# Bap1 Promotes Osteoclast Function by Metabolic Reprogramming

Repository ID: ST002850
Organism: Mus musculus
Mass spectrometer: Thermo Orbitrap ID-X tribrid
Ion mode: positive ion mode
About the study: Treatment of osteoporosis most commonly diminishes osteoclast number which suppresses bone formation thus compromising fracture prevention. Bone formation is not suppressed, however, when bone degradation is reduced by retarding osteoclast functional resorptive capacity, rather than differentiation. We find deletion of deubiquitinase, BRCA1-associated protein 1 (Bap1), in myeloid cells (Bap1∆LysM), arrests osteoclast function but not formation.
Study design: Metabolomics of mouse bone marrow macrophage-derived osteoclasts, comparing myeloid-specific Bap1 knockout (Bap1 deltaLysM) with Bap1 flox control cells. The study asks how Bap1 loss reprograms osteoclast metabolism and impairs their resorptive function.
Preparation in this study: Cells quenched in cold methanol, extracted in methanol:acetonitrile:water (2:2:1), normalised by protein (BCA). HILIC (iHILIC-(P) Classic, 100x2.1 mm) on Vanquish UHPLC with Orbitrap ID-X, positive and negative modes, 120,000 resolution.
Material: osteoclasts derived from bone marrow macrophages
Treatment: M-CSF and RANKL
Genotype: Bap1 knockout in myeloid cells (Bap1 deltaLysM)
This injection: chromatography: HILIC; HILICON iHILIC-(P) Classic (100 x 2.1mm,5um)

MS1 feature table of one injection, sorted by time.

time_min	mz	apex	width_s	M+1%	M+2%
0.42	258.170	6.6e3	17	-	-
0.42	134.096	4.3e3	17	-	-
0.45	207.124	9.9e4	26	-	-
0.45	102.128	7.1e4	21	-	-
0.45	247.167	6.7e4	39	-	-
0.45	93.040	3.7e4	48	-	-
0.45	111.055	1.9e4	40	-	-
0.45	151.061	8.6e3	40	-	-
0.45	180.102	6.8e3	36	-	-
0.45	154.061	6.8e3	36	-	-
0.45	92.039	5.8e3	17	-	-
0.45	195.102	5.6e3	27	-	-
0.45	313.163	4.9e3	21	-	-
0.45	228.123	4.8e3	23	-	-
0.49	171.113	1.5e5	8	-	-
0.49	127.073	3.8e4	38	-	-
0.49	159.117	6.7e3	32	-	-
0.52	90.055	2.0e4	38	-	-
0.52	190.107	1.6e4	36	-	-
0.52	116.107	1.4e4	38	-	-
0.52	92.039	1.2e4	32	-	-
0.52	362.217	8.4e3	36	-	-
0.52	139.050	7.6e3	34	-	-
0.52	131.048	7.2e3	32	-	-
0.52	161.096	6.1e3	40	-	-
0.52	135.117	6.1e3	32	-	-
0.52	418.244	5.1e3	25	-	-
0.55	104.071	9.1e4	11	-	-
0.55	165.113	3.9e4	38	-	-
0.55	133.063	3.9e4	48	-	-
0.55	95.085	1.4e4	38	-	-
0.55	109.101	1.0e4	36	-	-
0.55	272.150	9.7e3	36	-	-
0.55	254.140	7.5e3	29	-	-
0.55	195.088	7.3e3	17	-	-
0.55	405.200	7.2e3	23	-	-
0.55	244.154	5.8e3	11	-	-
0.55	89.060	5.2e3	15	-	-
0.55	147.055	5.1e3	36	-	-
0.55	246.243	5.0e3	29	-	-
0.55	162.102	3.4e3	23	-	-
0.58	91.029	1.4e5	34	5	-
0.58	202.180	3.6e4	43	-	-
0.58	122.081	2.0e4	45	-	-
0.58	134.071	1.8e4	38	-	-
0.58	120.066	1.7e4	38	-	-
0.58	123.067	1.4e4	38	-	-
0.58	144.984	1.3e4	23	-	-
0.58	120.056	1.2e4	38	-	-
0.58	438.379	9.1e3	36	-	-
0.58	177.096	8.6e3	13	-	-
0.58	150.091	8.1e3	38	-	-
0.58	186.124	6.4e3	38	-	-
0.58	100.039	6.1e3	23	-	-
0.58	234.206	5.7e3	17	-	-
0.58	108.081	5.5e3	19	-	-
0.58	172.072	5.3e3	19	-	-
0.58	573.912	4.8e3	29	-	-
0.61	136.062	8.2e4	50	5	18
0.61	239.149	1.3e4	42	-	-
0.61	513.945	9.8e3	31	-	-
0.61	208.127	9.8e3	36	-	-
0.61	210.087	7.2e3	25	-	-
0.61	165.091	7.1e3	32	-	-
0.61	82.048	6.0e3	32	-	-
0.61	271.166	5.7e3	34	-	-
0.61	410.238	5.4e3	27	-	-
0.61	304.212	4.8e3	21	-	-
0.64	156.077	7.8e3	36	-	-
0.64	249.134	4.1e3	10	-	-
0.68	141.113	5.1e4	11	-	-
0.68	104.037	4.9e4	16	-	-
0.68	166.097	4.7e4	40	-	-
0.68	113.071	1.9e4	38	-	-
0.68	172.116	1.4e4	40	-	-
0.68	329.157	1.3e4	21	-	-
0.68	116.037	9.9e3	34	-	-
0.68	124.059	9.1e3	36	-	-
0.68	157.108	5.0e3	13	-	-
0.68	171.121	4.9e3	21	-	-
0.68	103.131	4.2e3	17	-	-
0.68	99.057	4.1e3	8	-	-
0.68	105.074	3.9e3	10	-	-
0.71	114.066	1.4e5	43	-	-
0.71	99.055	7.1e4	13	-	-
0.71	214.144	2.7e4	50	-	-
0.71	130.109	1.0e4	38	-	-
0.71	123.117	6.9e3	32	-	-
0.71	591.923	6.5e3	29	-	-
0.71	343.173	6.5e3	27	-	-
0.71	214.253	6.1e3	36	-	-
0.71	223.169	5.3e3	17	-	-
0.71	209.128	5.1e3	29	-	-
0.71	254.175	4.8e3	17	-	-
0.74	116.143	2.5e4	38	-	-
0.74	104.107	2.2e4	40	-	-
0.74	143.082	1.6e4	40	-	-
0.74	139.075	1.5e4	38	-	-
0.74	151.097	1.4e4	40	-	-
0.74	155.107	1.2e4	11	-	-
0.74	213.148	7.5e3	19	-	-
0.74	392.228	7.3e3	34	-	-
0.74	119.060	5.9e3	29	-	-
0.77	123.080	1.1e5	25	-	-
0.77	213.098	4.3e4	52	-	-
0.77	97.065	3.0e4	50	-	-
0.77	174.077	1.8e4	38	-	-
0.77	211.133	1.3e4	40	-	-
0.77	380.228	9.3e3	36	-	-
0.80	99.044	1.6e4	38	-	-
0.83	858.528	1.5e5	8	49	-
0.83	764.544	1.4e5	8	45	-
0.83	839.590	9.9e4	7	-	-
0.83	785.544	7.4e4	7	-	-
0.83	798.584	6.6e4	7	-	-
0.83	819.566	6.4e4	8	-	-
0.83	789.575	5.7e4	7	-	-
0.83	460.294	5.7e4	7	-	-
0.83	809.545	5.2e4	7	-	-
0.83	823.595	5.2e4	7	-	-
0.83	835.560	5.2e4	7	-	-
0.83	476.301	3.8e4	11	-	-
0.83	843.516	2.8e4	7	-	-
0.83	113.060	1.9e4	13	-	-
0.83	324.202	1.0e4	13	-	-
0.86	796.568	1.6e5	7	-	-
0.86	762.528	1.6e5	8	34	-
0.86	834.528	1.5e5	8	41	-
0.86	530.288	1.2e5	7	24	-
0.86	542.196	1.0e5	7	-	-
0.86	344.262	1.0e5	8	-	-
0.86	372.293	9.8e4	8	-	-
0.86	547.315	9.7e4	8	-	-
0.86	361.274	9.3e4	12	21	-
0.86	575.309	8.3e4	7	-	-
0.86	387.289	8.2e4	8	-	-
0.86	555.402	8.1e4	7	-	-
0.86	316.231	8.0e4	7	-	-
0.86	462.174	7.9e4	8	-	-
0.86	824.544	7.6e4	10	51	-
0.86	808.513	7.5e4	8	-	-
0.86	559.303	7.2e4	7	-	-
0.86	512.277	6.8e4	7	-	-
0.86	627.535	6.3e4	8	45	-
0.86	660.482	5.1e4	7	-	-
0.86	704.508	5.0e4	7	-	-
0.86	826.559	4.7e4	8	-	-
0.86	809.580	4.5e4	7	-	-
0.86	599.429	4.4e4	7	-	-
0.86	625.519	4.4e4	8	-	-
0.86	337.274	4.1e4	8	-	-
0.86	556.304	4.0e4	7	-	-
0.86	701.231	3.9e4	7	-	-
0.86	577.519	3.6e4	7	-	-
0.86	822.533	3.3e4	7	-	-
0.86	380.337	2.6e4	11	-	-
0.86	714.507	2.3e4	12	-	-
0.89	784.513	1.1e5	8	46	-
0.89	493.292	9.7e4	7	30	-
0.89	539.277	8.8e4	7	-	-
0.89	900.560	8.4e4	7	49	-
0.89	928.590	8.3e4	7	61	-
0.89	786.528	8.1e4	8	48	-
0.89	332.331	7.6e4	12	-	-
0.89	930.605	6.6e4	7	-	-
0.89	576.330	6.0e4	7	-	-
0.89	509.288	5.8e4	7	-	-
0.89	528.330	5.5e4	7	-	-
0.89	880.591	5.3e4	7	-	-
0.89	360.257	5.2e4	7	-	-
0.89	485.288	4.3e4	7	-	-
0.89	478.301	4.2e4	12	-	-
0.89	734.497	4.0e4	7	-	-
0.89	295.227	4.0e4	7	-	-
0.89	625.428	3.9e4	5	-	-
0.89	572.371	3.3e4	10	-	-
0.89	363.289	3.2e4	10	-	-
0.89	850.560	2.9e4	8	-	-
0.89	311.185	2.8e4	10	-	-
0.91	392.186	1.2e5	8	-	-
0.91	562.351	1.1e5	8	35	-
0.91	344.254	9.7e4	7	-	-
0.91	518.324	9.4e4	8	-	-
0.91	375.159	9.3e4	7	-	-
0.91	546.356	8.8e4	7	-	-
0.91	382.295	8.0e4	7	-	-
0.91	760.512	7.4e4	8	35	-
0.91	544.340	6.3e4	7	-	-
0.91	620.364	5.7e4	7	-	-
0.91	574.387	5.4e4	8	-	-
0.91	357.149	4.8e4	7	-	-
0.91	335.106	4.8e4	8	-	-
0.91	548.335	4.0e4	7	-	-
0.91	926.575	4.0e4	7	-	-
0.91	473.279	3.6e4	7	-	-
0.91	513.319	3.4e4	7	-	-
0.91	364.233	2.9e4	14	-	-
0.91	313.274	2.8e4	8	-	-
0.91	434.275	2.3e4	12	-	-
0.94	753.448	1.1e5	7	-	-
